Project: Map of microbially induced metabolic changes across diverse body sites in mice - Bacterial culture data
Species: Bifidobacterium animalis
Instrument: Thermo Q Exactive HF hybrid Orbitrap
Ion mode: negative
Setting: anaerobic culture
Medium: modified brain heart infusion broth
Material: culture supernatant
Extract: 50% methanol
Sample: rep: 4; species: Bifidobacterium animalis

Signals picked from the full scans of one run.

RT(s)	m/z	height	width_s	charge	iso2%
656	100.925	2.1e4	15	-	-
656	255.821	1.5e4	4	-	-
657	113.926	5.1e4	14	-	-
657	116.035	2.6e4	5	-	-
659	114.934	1.1e4	10	-	-
660	116.920	1.0e5	7	-	-
660	117.919	2.7e4	5	-	-
660	100.926	1.8e4	4	-	-
662	117.928	2.4e4	8	-	-
664	113.926	5.1e4	13	-	-
667	117.928	2.3e4	3	-	-
668	100.925	1.8e4	2	-	-
671	96.960	3.4e4	13	-	-
672	116.035	2.3e4	16	1	-
673	117.928	2.4e4	11	-	-
673	100.926	1.7e4	9	-	-
676	100.926	1.6e4	3	-	-
678	117.919	2.8e4	24	-	-
678	114.934	1.1e4	20	-	-
679	116.035	2.4e4	7	-	-
679	142.050	1.1e4	21	-	-
681	100.925	1.8e4	14	-	-
681	331.106	1.1e4	32	-	-
682	100.926	1.4e4	5	-	-
685	117.928	2.4e4	5	-	-
685	116.035	2.5e4	5	-	-
685	171.946	1.4e4	29	-	-
687	331.106	1.1e4	4	-	-
688	114.934	1.2e4	8	-	-
689	117.919	2.6e4	10	-	-
689	117.928	2.3e4	5	1	-
689	116.035	2.2e4	7	-	-
691	96.960	1.2e4	10	-	-
692	114.933	1.2e4	7	-	-
692	142.050	1.1e4	9	-	-
697	114.933	1.1e4	3	-	-
699	192.928	3.4e4	16	-	-
699	207.836	3.1e4	8	-	-
699	116.035	2.3e4	6	-	-
701	117.928	2.4e4	14	1	-
702	116.035	2.2e4	6	-	-
702	331.106	1.1e4	5	-	-
703	114.934	1.1e4	19	-	-
704	142.050	1.1e4	21	-	-
706	117.928	2.4e4	3	-	-
708	146.923	3.5e4	10	-	-
712	117.919	3.0e4	19	-	-
714	146.922	3.5e4	6	-	-
714	100.926	1.6e4	5	-	-
716	331.106	1.1e4	12	-	-
